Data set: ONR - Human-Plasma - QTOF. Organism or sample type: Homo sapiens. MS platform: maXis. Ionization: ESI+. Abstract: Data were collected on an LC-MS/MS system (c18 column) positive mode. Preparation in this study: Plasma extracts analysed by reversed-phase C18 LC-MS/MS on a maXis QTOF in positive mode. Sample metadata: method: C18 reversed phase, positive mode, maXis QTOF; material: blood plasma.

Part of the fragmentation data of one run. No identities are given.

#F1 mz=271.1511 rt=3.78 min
188.914  226 | 271.151  999

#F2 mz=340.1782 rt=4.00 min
340.181  999

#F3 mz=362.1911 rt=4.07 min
80.949  351 | 190.155  251 | 245.077  296 | 359.682  244 | 362.189  999

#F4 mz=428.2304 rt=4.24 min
89.060  23 | 133.084  19 | 144.077  19 | 177.111  19 | 218.093  17 | 233.073  19 | 277.099  27 | 425.217  28 | 426.225  23 | 428.230  999

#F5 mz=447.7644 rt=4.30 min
262.131  999

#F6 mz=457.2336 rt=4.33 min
292.223  58 | 437.273  60 | 457.232  999

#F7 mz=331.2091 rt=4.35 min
159.116  32 | 285.118  38 | 329.194  136 | 331.210  999

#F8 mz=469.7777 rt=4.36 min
142.939  751 | 177.111  999

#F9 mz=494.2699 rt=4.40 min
134.097  19 | 164.921  23 | 315.142  24 | 332.224  75 | 491.159  164 | 491.265  45 | 492.156  48 | 492.297  95 | 494.269  999

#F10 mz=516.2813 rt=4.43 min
89.060  33 | 122.064  7 | 133.087  10 | 295.155  7 | 333.062  9 | 342.114  7 | 513.273  25 | 514.274  8 | 516.282  999

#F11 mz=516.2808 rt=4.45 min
89.060  68 | 513.776  32 | 516.282  999

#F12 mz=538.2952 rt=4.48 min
89.060  12 | 133.083  23 | 166.089  15 | 177.111  20 | 363.248  27 | 484.251  9 | 535.283  20 | 535.779  19 | 536.284  11 | 538.295  999

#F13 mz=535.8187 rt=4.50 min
166.090  999 | 345.237  890

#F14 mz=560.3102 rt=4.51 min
89.061  18 | 133.086  14 | 144.076  12 | 166.095  9 | 221.131  7 | 387.215  15 | 557.271  8 | 557.302  15 | 558.296  7 | 560.309  999

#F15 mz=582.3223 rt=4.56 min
89.060  43 | 558.015  26 | 580.314  56 | 582.322  999

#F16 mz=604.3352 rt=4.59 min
133.085  42 | 144.077  15 | 177.111  16 | 221.138  13 | 567.303  9 | 601.304  12 | 601.329  13 | 602.330  17 | 604.335  999

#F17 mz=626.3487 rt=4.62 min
133.085  24 | 478.991  37 | 540.001  28 | 541.014  95 | 542.013  24 | 559.019  37 | 622.021  56 | 623.032  999 | 624.033  246 | 626.348  652

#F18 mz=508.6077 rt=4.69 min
89.059  115 | 229.085  102 | 314.214  138 | 346.240  999 | 347.243  198 | 364.251  129 | 478.282  196 | 508.605  146

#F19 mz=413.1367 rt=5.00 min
142.938  999 | 144.936  41 | 145.100  47 | 157.100  42 | 183.119  31 | 185.133  30 | 197.132  83 | 213.165  61 | 253.196  122 | 254.199  41

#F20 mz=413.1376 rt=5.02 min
133.102  45 | 142.938  999 | 144.938  49 | 161.132  44 | 171.118  75 | 197.132  78 | 213.159  52 | 214.167  49 | 253.195  156 | 254.202  101

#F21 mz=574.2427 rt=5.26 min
80.946  37 | 142.939  145 | 158.904  44 | 454.294  999 | 455.295  236 | 456.300  67 | 476.278  90 | 489.277  41

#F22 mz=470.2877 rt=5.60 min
296.253  55 | 470.288  999

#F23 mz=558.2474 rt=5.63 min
142.938  999 | 144.936  40 | 160.948  26 | 438.298  577 | 439.302  182 | 460.279  151 | 461.286  31 | 478.283  64 | 556.310  27 | 558.245  42

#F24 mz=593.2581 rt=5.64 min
454.263  691 | 455.267  207 | 472.275  999 | 473.272  268 | 490.284  204 | 552.232  516 | 553.229  103 | 554.225  67 | 570.240  262 | 571.241  78

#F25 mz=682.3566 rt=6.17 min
82.942  44 | 506.326  999 | 507.323  315 | 682.352  318

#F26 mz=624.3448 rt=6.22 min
255.211  207 | 256.214  42 | 273.221  44 | 393.971  27 | 449.254  29 | 475.996  30 | 477.990  42 | 540.006  133 | 558.016  40 | 622.029  999

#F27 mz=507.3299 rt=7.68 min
289.176  66 | 345.989  48 | 505.349  43 | 507.330  999

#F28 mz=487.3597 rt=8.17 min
135.116  32 | 263.046  172 | 291.230  30 | 319.110  232 | 320.118  53 | 375.173  416 | 376.173  95 | 431.238  63 | 485.325  31 | 487.359  999

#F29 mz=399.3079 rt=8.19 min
311.294  94 | 312.302  27 | 343.223  160 | 355.220  22 | 399.308  999

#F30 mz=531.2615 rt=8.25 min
140.069  18 | 173.079  15 | 319.109  14 | 345.240  14 | 361.234  50 | 375.171  38 | 376.179  23 | 528.405  15 | 529.342  31 | 531.262  999

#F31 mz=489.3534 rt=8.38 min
128.953  52 | 319.112  99 | 375.170  118 | 451.305  48 | 452.305  50 | 487.355  72 | 489.355  999

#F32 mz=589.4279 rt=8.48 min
138.906  29 | 200.953  34 | 519.262  83 | 587.550  185 | 589.428  999

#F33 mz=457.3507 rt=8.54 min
137.053  20 | 261.131  52 | 343.220  237 | 344.228  26 | 345.244  37 | 355.213  22 | 457.350  999

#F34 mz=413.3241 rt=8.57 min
80.948  48 | 287.197  53 | 345.237  106 | 413.324  999

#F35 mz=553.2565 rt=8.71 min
80.946  29 | 298.347  29 | 419.182  22 | 550.628  999 | 551.631  441 | 553.258  577

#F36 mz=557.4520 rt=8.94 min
301.211  999 | 302.215  164

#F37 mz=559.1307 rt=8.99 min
355.081  27 | 559.130  999

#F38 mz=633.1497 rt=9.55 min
223.064  20 | 225.048  15 | 282.051  17 | 299.063  21 | 301.055  19 | 355.066  27 | 356.071  29 | 357.064  59 | 373.102  22 | 633.151  999

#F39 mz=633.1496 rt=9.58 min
73.047  19 | 223.063  23 | 237.118  20 | 283.045  21 | 299.064  29 | 356.075  19 | 357.064  56 | 358.063  19 | 372.100  19 | 633.149  999

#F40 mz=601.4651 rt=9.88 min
163.033  35 | 182.893  34 | 184.886  78 | 206.895  36 | 242.849  40 | 277.111  34 | 601.465  999

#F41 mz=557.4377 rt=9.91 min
184.885  119 | 242.851  52 | 557.439  999

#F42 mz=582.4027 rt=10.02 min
184.888  124 | 299.135  58 | 303.225  45 | 579.659  187 | 580.596  48 | 582.403  999

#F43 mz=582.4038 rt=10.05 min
184.889  55 | 209.069  46 | 284.821  39 | 443.308  47 | 558.011  41 | 579.662  174 | 580.669  50 | 582.401  999

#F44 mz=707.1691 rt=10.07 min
223.062  23 | 299.070  21 | 355.074  37 | 356.069  28 | 357.068  54 | 358.069  21 | 360.027  17 | 373.098  17 | 431.095  18 | 707.169  999

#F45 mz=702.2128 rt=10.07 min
223.064  450 | 281.054  187 | 285.013  281 | 299.062  359 | 341.016  201 | 355.070  999 | 356.069  197 | 357.072  231 | 359.030  379 | 371.103  291

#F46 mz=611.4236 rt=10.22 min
107.967  56 | 137.056  36 | 184.889  55 | 223.063  34 | 283.270  63 | 355.074  34 | 611.423  999

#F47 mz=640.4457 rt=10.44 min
123.042  64 | 138.907  47 | 283.266  150 | 284.267  67 | 284.815  127 | 311.295  82 | 638.611  71 | 640.447  999

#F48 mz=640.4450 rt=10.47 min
107.967  57 | 162.906  59 | 184.889  55 | 217.104  53 | 277.141  51 | 283.264  158 | 284.817  146 | 311.293  202 | 638.614  84 | 640.443  999

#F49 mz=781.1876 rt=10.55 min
281.055  25 | 299.063  25 | 301.058  24 | 342.020  29 | 355.068  71 | 356.068  64 | 357.069  76 | 359.032  28 | 431.092  26 | 781.188  999

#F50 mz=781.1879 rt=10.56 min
149.042  36 | 223.060  44 | 281.051  32 | 300.062  34 | 355.072  94 | 356.065  50 | 357.069  64 | 373.098  40 | 431.089  42 | 781.188  999

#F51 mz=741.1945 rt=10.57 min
149.046  185 | 167.055  182 | 225.043  206 | 281.050  448 | 282.052  174 | 299.060  999 | 300.062  209 | 359.029  267 | 415.039  235 | 416.036  188

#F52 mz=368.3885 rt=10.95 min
102.091  62 | 123.041  80 | 142.121  36 | 309.164  34 | 368.388  999

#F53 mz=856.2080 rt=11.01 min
223.062  57 | 268.996  50 | 299.061  61 | 300.060  65 | 355.071  198 | 356.070  86 | 357.070  213 | 358.074  81 | 371.102  67 | 856.208  999

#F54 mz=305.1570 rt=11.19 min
80.948  98 | 133.930  48 | 303.138  107 | 305.156  999

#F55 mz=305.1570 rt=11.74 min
80.948  130 | 167.993  94 | 249.104  58 | 305.156  999

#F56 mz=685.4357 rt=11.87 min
685.436  999

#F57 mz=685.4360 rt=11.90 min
685.435  999

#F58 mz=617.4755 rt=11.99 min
415.972  54 | 476.001  45 | 477.991  89 | 540.002  203 | 558.021  50 | 559.516  999 | 560.522  485 | 561.517  100 | 615.579  563 | 617.471  44

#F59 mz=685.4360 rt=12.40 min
123.042  35 | 158.965  56 | 211.089  48 | 253.103  44 | 269.131  35 | 327.143  40 | 683.434  102 | 683.571  47 | 683.632  33 | 685.433  999

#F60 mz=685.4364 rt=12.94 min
123.043  56 | 197.081  66 | 209.082  49 | 222.978  46 | 223.094  63 | 226.954  102 | 235.094  51 | 279.117  45 | 683.425  76 | 685.434  999

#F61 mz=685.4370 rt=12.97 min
123.042  120 | 158.963  52 | 162.998  51 | 205.044  71 | 216.922  43 | 226.954  43 | 369.188  52 | 683.443  68 | 683.645  73 | 685.434  999

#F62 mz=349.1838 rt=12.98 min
291.157  45 | 293.138  58 | 347.167  130 | 349.183  999

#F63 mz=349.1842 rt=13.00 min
123.042  28 | 209.077  38 | 283.114  31 | 293.137  43 | 347.169  116 | 349.183  999

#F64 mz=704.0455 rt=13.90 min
602.025  149 | 644.010  999 | 645.010  155 | 685.980  55
